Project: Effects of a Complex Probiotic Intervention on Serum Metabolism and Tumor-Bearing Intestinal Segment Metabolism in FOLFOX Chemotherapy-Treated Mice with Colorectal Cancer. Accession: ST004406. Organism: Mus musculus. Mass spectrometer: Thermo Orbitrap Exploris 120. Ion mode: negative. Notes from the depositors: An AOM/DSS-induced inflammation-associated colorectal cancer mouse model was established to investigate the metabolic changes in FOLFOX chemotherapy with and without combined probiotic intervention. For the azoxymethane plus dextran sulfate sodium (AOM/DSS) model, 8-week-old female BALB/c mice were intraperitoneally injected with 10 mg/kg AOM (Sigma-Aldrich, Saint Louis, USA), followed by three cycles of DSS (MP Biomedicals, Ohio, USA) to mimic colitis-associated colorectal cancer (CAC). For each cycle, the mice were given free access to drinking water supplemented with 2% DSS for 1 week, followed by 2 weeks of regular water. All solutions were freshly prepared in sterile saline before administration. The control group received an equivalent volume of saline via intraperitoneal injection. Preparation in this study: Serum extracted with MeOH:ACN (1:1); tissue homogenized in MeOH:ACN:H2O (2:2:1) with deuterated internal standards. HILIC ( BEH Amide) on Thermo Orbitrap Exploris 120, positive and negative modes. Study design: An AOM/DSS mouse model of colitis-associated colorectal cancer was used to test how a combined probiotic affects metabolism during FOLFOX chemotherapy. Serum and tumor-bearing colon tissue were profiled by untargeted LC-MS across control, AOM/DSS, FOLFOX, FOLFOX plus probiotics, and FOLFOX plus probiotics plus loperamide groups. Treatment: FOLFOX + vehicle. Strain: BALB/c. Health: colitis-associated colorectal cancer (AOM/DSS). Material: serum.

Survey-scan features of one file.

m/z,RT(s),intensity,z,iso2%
187.096,107,3.3e5,-,-
356.097,107,2.6e5,-,-
121.029,107,2.5e5,-,-
298.183,107,2.5e5,-,-
221.153,107,2.1e5,-,-
363.072,107,1.4e5,-,-
605.320,108,1.3e6,1,25
642.425,108,1.2e6,1,33
529.298,108,1.1e6,-,-
492.344,108,1.0e6,1,-
457.234,108,9.6e5,-,-
481.234,108,7.5e5,-,-
588.437,108,5.8e5,-,-
1101.655,108,5.1e5,1,-
463.281,108,5.1e5,-,-
119.016,108,4.5e5,-,-
76.970,108,4.4e5,-,-
139.037,108,4.2e5,-,-
542.321,108,4.0e5,-,-
179.988,108,3.7e5,-,-
215.023,108,3.2e5,-,-
536.385,108,2.9e5,-,-
403.205,108,2.7e5,-,-
669.445,108,2.2e5,-,-
519.268,108,2.2e5,-,-
1128.671,108,2.0e5,-,-
137.986,108,1.9e5,-,-
731.532,108,1.5e5,-,-
230.024,108,1.5e5,-,-
435.250,108,2.1e6,1,-
666.468,108,1.5e6,1,-
115.039,108,1.4e6,-,-
401.208,108,8.4e5,-,-
624.386,108,7.7e5,-,-
193.049,108,6.8e5,-,-
259.012,108,5.6e5,-,-
634.261,108,5.1e5,-,-
307.093,108,5.0e5,-,-
632.264,108,4.9e5,-,-
177.040,108,4.4e5,-,-
